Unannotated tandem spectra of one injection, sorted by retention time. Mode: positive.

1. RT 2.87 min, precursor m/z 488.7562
Ion m/z | 326.1611 | 235.1276 | 229.1378 | 227.0856 | 226.1379 | 136.0500 | 129.0755 | 120.0530 | 116.0423 | 70.0299
int | 107 | 144 | 1000 | 386 | 219 | 262 | 120 | 301 | 513 | 180

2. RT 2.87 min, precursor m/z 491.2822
Ion m/z | 389.2108 | 229.1378 | 227.0856 | 226.1378 | 169.1113 | 136.0499 | 129.0756 | 120.0529 | 116.0422 | 70.0298
int | 247 | 994 | 563 | 537 | 297 | 614 | 406 | 776 | 1000 | 471

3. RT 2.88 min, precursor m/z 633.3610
Ion m/z | 633.3600 | 520.2728 | 339.1924 | 310.1283 | 293.1017 | 292.1169 | 211.1257 | 183.1283 | 177.0807 | 86.0637
int | 598 | 418 | 550 | 533 | 604 | 702 | 1000 | 922 | 311 | 310

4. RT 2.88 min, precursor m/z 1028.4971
Ion m/z | 1028.4946 | 737.3844 | 714.3508 | 713.3495 | 503.2514 | 502.2473 | 422.2347 | 314.1598 | 212.0853 | 183.1279
int | 674 | 200 | 358 | 787 | 271 | 1000 | 232 | 306 | 329 | 154

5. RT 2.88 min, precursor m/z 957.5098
Ion m/z | 644.3409 | 616.3450 | 531.2540 | 436.2504 | 434.1977 | 406.2014 | 315.1630 | 314.1596 | 226.1012 | 217.1003
int | 162 | 88 | 113 | 94 | 284 | 71 | 157 | 1000 | 162 | 88

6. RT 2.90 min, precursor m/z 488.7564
Ion m/z | 246.1158 | 245.1126 | 229.1379 | 227.0854 | 226.1379 | 136.0500 | 129.0757 | 120.0530 | 116.0423 | 70.0300
int | 134 | 1000 | 529 | 338 | 174 | 156 | 133 | 354 | 501 | 161

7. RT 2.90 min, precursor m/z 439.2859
Ion m/z | 327.1996 | 326.1967 | 230.1409 | 229.1378 | 211.1255 | 183.1281 | 169.1115 | 126.0279 | 86.0639 | 70.0298
int | 125 | 576 | 150 | 1000 | 119 | 197 | 88 | 82 | 95 | 204

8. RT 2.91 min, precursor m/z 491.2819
Ion m/z | 245.1127 | 229.1376 | 227.0856 | 226.1376 | 217.1159 | 136.0499 | 129.0755 | 120.0530 | 116.0424 | 70.0300
int | 1000 | 172 | 325 | 299 | 176 | 204 | 238 | 595 | 560 | 234

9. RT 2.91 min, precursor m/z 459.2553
Ion m/z | 361.1851 | 360.1827 | 348.1813 | 264.1286 | 263.1249 | 197.1087 | 169.1109 | 155.0582 | 129.0753 | 70.0299
int | 159 | 593 | 106 | 180 | 1000 | 184 | 327 | 132 | 103 | 219

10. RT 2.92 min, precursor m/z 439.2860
Ion m/z | 327.2001 | 326.1966 | 230.1410 | 229.1379 | 211.1256 | 183.1283 | 169.1113 | 129.0755 | 86.0639 | 70.0298
int | 123 | 538 | 149 | 1000 | 111 | 206 | 164 | 111 | 103 | 278

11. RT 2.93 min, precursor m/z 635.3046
Ion m/z | 476.2464 | 402.1952 | 391.1522 | 273.1457 | 245.1490 | 205.0786 | 187.0509 | 177.0808 | 132.0395 | 120.0532
int | 448 | 277 | 278 | 313 | 611 | 526 | 281 | 1000 | 635 | 721

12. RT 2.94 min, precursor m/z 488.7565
Ion m/z | 263.1247 | 245.1124 | 227.0860 | 226.1374 | 197.1089 | 169.1110 | 129.0758 | 120.0531 | 116.0421 | 70.0299
int | 287 | 1000 | 282 | 230 | 259 | 250 | 238 | 411 | 539 | 252

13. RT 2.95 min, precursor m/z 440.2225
Ion m/z | 389.2106 | 327.2004 | 326.1967 | 229.1378 | 226.1378 | 217.1158 | 211.1259 | 183.1283 | 129.0757 | 70.0299
int | 192 | 185 | 896 | 1000 | 379 | 200 | 373 | 533 | 302 | 306

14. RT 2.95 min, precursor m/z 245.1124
Ion m/z | 245.1115 | 172.0894 | 155.0528 | 154.0499 | 153.0418 | 121.0565 | 120.0529 | 103.0239 | 98.0291 | 70.0301
int | 58 | 168 | 46 | 1000 | 104 | 64 | 894 | 134 | 330 | 164

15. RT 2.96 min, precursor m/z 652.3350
Ion m/z | 652.3337 | 442.1914 | 374.1987 | 280.1233 | 279.1208 | 233.1117 | 211.1254 | 183.1282 | 136.0500 | 70.0300
int | 159 | 121 | 116 | 192 | 1000 | 143 | 344 | 245 | 202 | 99

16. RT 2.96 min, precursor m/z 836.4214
Ion m/z | 836.4225 | 625.2668 | 624.2634 | 527.2870 | 526.2841 | 379.2256 | 341.1715 | 280.1520 | 211.1260 | 183.1282
int | 208 | 351 | 1000 | 242 | 998 | 437 | 389 | 234 | 217 | 270

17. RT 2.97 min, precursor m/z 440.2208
Ion m/z | 389.2110 | 326.1969 | 229.1381 | 226.1380 | 217.1157 | 211.1256 | 183.1284 | 129.0756 | 116.0423 | 70.0297
int | 296 | 883 | 1000 | 611 | 293 | 666 | 981 | 384 | 320 | 377

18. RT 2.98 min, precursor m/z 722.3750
Ion m/z | 550.2841 | 438.2001 | 437.1975 | 409.2015 | 341.1719 | 338.1247 | 286.1630 | 197.1091 | 173.0702 | 169.1114
int | 241 | 254 | 976 | 692 | 239 | 683 | 236 | 247 | 333 | 1000

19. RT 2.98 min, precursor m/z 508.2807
Ion m/z | 365.2098 | 337.2134 | 261.1086 | 245.1128 | 244.1499 | 233.1118 | 217.1156 | 183.1285 | 155.0578 | 136.0499
int | 539 | 813 | 351 | 313 | 1000 | 382 | 765 | 349 | 371 | 844

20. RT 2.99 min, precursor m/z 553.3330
Ion m/z | 327.2000 | 326.1967 | 230.1410 | 229.1377 | 228.1177 | 201.1228 | 200.1199 | 155.0943 | 86.0638 | 70.0299
int | 232 | 1000 | 134 | 948 | 59 | 49 | 293 | 55 | 60 | 79

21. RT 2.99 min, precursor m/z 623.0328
Ion m/z | 623.0317 | 558.0150 | 540.0038 | 477.9851 | 475.9897 | 455.9828 | 415.9661 | 413.9695 | 393.9632 | 331.9434
int | 922 | 346 | 1000 | 366 | 242 | 176 | 148 | 151 | 237 | 104

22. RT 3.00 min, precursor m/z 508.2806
Ion m/z | 365.2101 | 337.2137 | 261.1087 | 252.1193 | 244.1497 | 233.1117 | 217.1157 | 183.1285 | 155.0579 | 136.0499
int | 525 | 824 | 339 | 316 | 1000 | 380 | 783 | 390 | 444 | 918

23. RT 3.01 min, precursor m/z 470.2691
Ion m/z | 410.2431 | 385.2137 | 313.6809 | 263.1245 | 240.1421 | 169.1107 | 155.0577 | 116.0421 | 86.0638 | 70.0298
int | 233 | 224 | 426 | 245 | 245 | 220 | 336 | 1000 | 410 | 261

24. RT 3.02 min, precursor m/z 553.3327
Ion m/z | 327.2002 | 326.1969 | 247.0959 | 230.1410 | 229.1377 | 211.1259 | 200.1202 | 183.1291 | 86.0640 | 70.0296
int | 211 | 1000 | 137 | 150 | 905 | 116 | 243 | 106 | 80 | 112

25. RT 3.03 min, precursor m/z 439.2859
Ion m/z | 326.1964 | 324.2167 | 229.1377 | 212.1286 | 211.1255 | 184.1316 | 183.1283 | 116.0422 | 86.0638 | 70.0297
int | 95 | 75 | 478 | 112 | 726 | 142 | 1000 | 198 | 142 | 274

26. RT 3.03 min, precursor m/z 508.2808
Ion m/z | 365.2096 | 337.2135 | 261.1086 | 244.1500 | 233.1115 | 229.1379 | 217.1156 | 183.1284 | 155.0577 | 136.0499
int | 523 | 832 | 341 | 1000 | 368 | 570 | 818 | 408 | 470 | 966

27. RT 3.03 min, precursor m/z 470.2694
Ion m/z | 410.2454 | 385.2121 | 360.1822 | 313.6808 | 263.1245 | 240.1419 | 155.0575 | 116.0421 | 86.0637 | 70.0298
int | 225 | 263 | 365 | 382 | 377 | 271 | 390 | 1000 | 456 | 312

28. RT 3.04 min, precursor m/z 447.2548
Ion m/z | 376.2148 | 279.1570 | 211.1259 | 184.1313 | 183.1282 | 170.0777 | 169.0747 | 141.0769 | 86.0638 | 70.0297
int | 252 | 247 | 355 | 154 | 962 | 122 | 1000 | 925 | 201 | 263

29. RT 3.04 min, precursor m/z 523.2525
Ion m/z | 263.1243 | 261.1086 | 245.1127 | 233.1117 | 217.1157 | 155.0581 | 136.0498 | 120.0529 | 116.0423 | 70.0295
int | 445 | 643 | 505 | 751 | 1000 | 361 | 935 | 637 | 310 | 322

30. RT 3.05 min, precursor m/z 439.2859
Ion m/z | 326.1965 | 229.1378 | 212.1286 | 211.1254 | 184.1313 | 183.1283 | 116.0422 | 98.0291 | 86.0639 | 70.0298
int | 132 | 337 | 108 | 674 | 118 | 1000 | 195 | 63 | 164 | 258

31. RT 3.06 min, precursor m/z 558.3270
Ion m/z | 361.1860 | 360.1828 | 264.1279 | 263.1247 | 199.1249 | 195.0932 | 171.1272 | 167.0956 | 126.0277 | 70.0299
int | 244 | 944 | 181 | 1000 | 42 | 52 | 76 | 28 | 54 | 77

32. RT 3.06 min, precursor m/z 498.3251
Ion m/z | 339.2294 | 269.1541 | 268.1512 | 240.1546 | 183.1286 | 156.0606 | 155.0578 | 127.0597 | 86.0634 | 70.0297
int | 80 | 55 | 276 | 186 | 78 | 95 | 1000 | 509 | 54 | 58

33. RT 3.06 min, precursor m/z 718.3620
Ion m/z | 488.2455 | 342.1746 | 341.1722 | 245.1146 | 244.1135 | 231.0991 | 217.1156 | 203.1023 | 147.0517 | 120.0528
int | 80 | 207 | 1000 | 100 | 430 | 104 | 54 | 86 | 64 | 67

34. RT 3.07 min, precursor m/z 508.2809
Ion m/z | 365.2095 | 337.2137 | 244.1499 | 217.1158 | 183.1287 | 155.0578 | 136.0497 | 127.0595 | 120.0527 | 70.0297
int | 409 | 706 | 848 | 776 | 515 | 1000 | 862 | 499 | 467 | 471

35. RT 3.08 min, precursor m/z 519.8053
Ion m/z | 410.2456 | 217.1156 | 213.1413 | 186.1477 | 185.1442 | 155.0579 | 127.0599 | 116.0423 | 86.0640 | 72.0459
int | 172 | 101 | 299 | 142 | 1000 | 237 | 105 | 428 | 283 | 153

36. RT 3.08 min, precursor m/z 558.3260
Ion m/z | 361.1856 | 360.1828 | 337.2133 | 264.1280 | 263.1248 | 217.1152 | 171.1271 | 136.0498 | 126.0280 | 70.0299
int | 237 | 882 | 62 | 192 | 1000 | 69 | 76 | 110 | 59 | 93

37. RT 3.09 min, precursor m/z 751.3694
Ion m/z | 751.3687 | 490.2332 | 489.2303 | 360.1832 | 326.1606 | 263.1243 | 261.1089 | 233.1120 | 197.1091 | 169.1113
int | 753 | 323 | 1000 | 306 | 621 | 849 | 555 | 353 | 295 | 281

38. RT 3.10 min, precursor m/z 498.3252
Ion m/z | 268.1508 | 240.1549 | 183.1279 | 156.0601 | 155.0578 | 129.0749 | 127.0596 | 120.0535 | 86.0642 | 70.0294
int | 268 | 170 | 142 | 126 | 1000 | 119 | 514 | 130 | 139 | 143

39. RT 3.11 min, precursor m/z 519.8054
Ion m/z | 410.2450 | 213.1413 | 186.1472 | 185.1443 | 155.0578 | 127.0597 | 116.0422 | 86.0635 | 72.0456 | 70.0300
int | 168 | 297 | 138 | 1000 | 255 | 131 | 456 | 309 | 162 | 109

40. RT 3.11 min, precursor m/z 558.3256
Ion m/z | 361.1862 | 360.1828 | 264.1281 | 263.1247 | 217.1156 | 206.0985 | 195.0935 | 171.1272 | 136.0498 | 70.0298
int | 267 | 911 | 189 | 1000 | 53 | 78 | 53 | 66 | 90 | 98

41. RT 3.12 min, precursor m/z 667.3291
Ion m/z | 537.2836 | 261.0761 | 245.1110 | 233.0786 | 227.0857 | 226.1380 | 217.1154 | 185.0719 | 167.0586 | 116.0423
int | 249 | 243 | 479 | 778 | 1000 | 542 | 741 | 459 | 259 | 953

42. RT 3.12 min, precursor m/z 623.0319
Ion m/z | 623.0317 | 558.0156 | 540.0040 | 477.9846 | 475.9897 | 455.9826 | 413.9697 | 393.9633 | 245.1132 | 217.1155
int | 861 | 345 | 1000 | 384 | 241 | 194 | 145 | 248 | 225 | 295

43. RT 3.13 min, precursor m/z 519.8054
Ion m/z | 410.2446 | 213.1413 | 186.1470 | 185.1445 | 155.0580 | 127.0599 | 116.0422 | 86.0639 | 72.0457 | 70.0298
int | 192 | 282 | 173 | 1000 | 354 | 161 | 450 | 368 | 155 | 141

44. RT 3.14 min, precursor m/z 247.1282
Ion m/z | 175.1098 | 174.1061 | 156.0646 | 121.0567 | 120.0531 | 117.0417 | 113.0057 | 105.0403 | 103.0243 | 72.0458
int | 54 | 587 | 74 | 60 | 1000 | 64 | 176 | 72 | 103 | 51

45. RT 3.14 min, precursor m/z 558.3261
Ion m/z | 361.1848 | 360.1826 | 264.1276 | 263.1244 | 229.1374 | 226.1381 | 206.0983 | 129.0756 | 120.0530 | 70.0298
int | 152 | 581 | 171 | 1000 | 79 | 78 | 134 | 94 | 161 | 133

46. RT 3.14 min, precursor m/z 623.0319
Ion m/z | 623.0317 | 558.0150 | 540.0035 | 477.9845 | 360.1828 | 263.1247 | 245.1128 | 235.1277 | 217.1157 | 136.0497
int | 676 | 271 | 822 | 302 | 349 | 497 | 691 | 241 | 1000 | 293

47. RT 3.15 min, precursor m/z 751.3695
Ion m/z | 751.3663 | 360.1830 | 263.1242 | 261.1079 | 245.1117 | 233.1120 | 217.1160 | 155.0578 | 136.0496 | 120.0526
int | 537 | 749 | 1000 | 581 | 821 | 528 | 699 | 735 | 612 | 747

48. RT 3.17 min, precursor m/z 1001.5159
Ion m/z | 1001.5156 | 773.4100 | 772.4058 | 744.4099 | 741.3961 | 595.3257 | 594.3240 | 365.2100 | 337.2139 | 230.0971
int | 1000 | 72 | 143 | 61 | 63 | 123 | 395 | 215 | 145 | 119

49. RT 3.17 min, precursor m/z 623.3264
Ion m/z | 558.0140 | 540.0038 | 477.9852 | 475.9903 | 455.9826 | 393.9634 | 360.1825 | 263.1245 | 245.1127 | 217.1156
int | 344 | 1000 | 361 | 232 | 187 | 228 | 180 | 321 | 400 | 616

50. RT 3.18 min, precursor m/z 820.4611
Ion m/z | 479.2639 | 478.2624 | 450.2657 | 437.1978 | 409.2014 | 379.1903 | 360.1841 | 351.1940 | 215.1212 | 169.1116
int | 277 | 824 | 355 | 418 | 283 | 682 | 382 | 1000 | 449 | 302

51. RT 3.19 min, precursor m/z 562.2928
Ion m/z | 536.2841 | 373.2149 | 326.1607 | 264.1278 | 263.1246 | 226.1379 | 217.1156 | 166.0636 | 120.0530 | 70.0299
int | 182 | 94 | 106 | 182 | 1000 | 179 | 97 | 115 | 193 | 147

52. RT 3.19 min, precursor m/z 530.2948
Ion m/z | 302.1373 | 284.1257 | 230.1403 | 229.1375 | 183.1279 | 156.0603 | 155.0576 | 127.0598 | 120.0526 | 70.0297
int | 51 | 84 | 144 | 1000 | 45 | 50 | 494 | 336 | 90 | 101

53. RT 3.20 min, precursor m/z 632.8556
Ion m/z | 393.2423 | 280.1513 | 227.0855 | 209.0736 | 199.0886 | 197.1092 | 181.0764 | 169.1112 | 116.0421 | 86.0637
int | 601 | 1000 | 566 | 872 | 780 | 477 | 541 | 630 | 722 | 466

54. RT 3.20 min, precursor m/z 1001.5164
Ion m/z | 1001.5151 | 773.4063 | 772.4061 | 744.4105 | 741.3961 | 595.3260 | 594.3247 | 365.2104 | 337.2135 | 230.0974
int | 1000 | 67 | 174 | 69 | 78 | 135 | 414 | 239 | 173 | 150

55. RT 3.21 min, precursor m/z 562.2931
Ion m/z | 536.2845 | 373.2149 | 326.1606 | 264.1283 | 263.1245 | 226.1379 | 217.1157 | 166.0635 | 120.0527 | 70.0298
int | 186 | 103 | 110 | 185 | 1000 | 185 | 103 | 120 | 220 | 165

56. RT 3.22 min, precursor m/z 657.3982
Ion m/z | 459.2550 | 361.1860 | 360.1829 | 264.1279 | 263.1247 | 199.1247 | 197.1089 | 195.0931 | 171.1272 | 169.1114
int | 43 | 265 | 1000 | 79 | 469 | 135 | 47 | 34 | 77 | 31

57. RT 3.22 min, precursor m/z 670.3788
Ion m/z | 670.3774 | 642.3822 | 571.3055 | 557.2910 | 539.2811 | 458.2199 | 444.2042 | 440.2095 | 345.1311 | 330.1178
int | 1000 | 245 | 310 | 524 | 290 | 355 | 339 | 242 | 295 | 223

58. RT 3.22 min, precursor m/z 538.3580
Ion m/z | 229.1374 | 215.1206 | 212.1281 | 211.1255 | 183.1281 | 169.1115 | 129.0751 | 120.0533 | 86.0640 | 70.0298
int | 678 | 1000 | 130 | 971 | 733 | 166 | 165 | 135 | 141 | 286

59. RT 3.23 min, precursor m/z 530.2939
Ion m/z | 229.1377 | 183.1283 | 155.0572 | 136.0496 | 129.0757 | 127.0596 | 120.0525 | 110.0419 | 86.0637 | 70.0295
int | 1000 | 249 | 755 | 322 | 298 | 546 | 339 | 217 | 434 | 334

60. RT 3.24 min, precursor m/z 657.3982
Ion m/z | 459.2550 | 361.1859 | 360.1827 | 264.1281 | 263.1246 | 199.1247 | 197.1087 | 195.0929 | 171.1271 | 169.1112
int | 40 | 262 | 1000 | 96 | 558 | 151 | 50 | 36 | 95 | 33

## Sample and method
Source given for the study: Skin microbe isolates
MS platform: impact HD
Study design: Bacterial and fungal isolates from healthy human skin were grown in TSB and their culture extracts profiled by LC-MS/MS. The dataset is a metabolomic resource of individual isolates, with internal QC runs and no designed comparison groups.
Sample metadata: medium: TSB; material: culture extract of skin isolate; extract: SPE HLB, 100% MeOH elution; setting: human skin isolate
Title: Human Skin Microbiome Isolates
MassIVE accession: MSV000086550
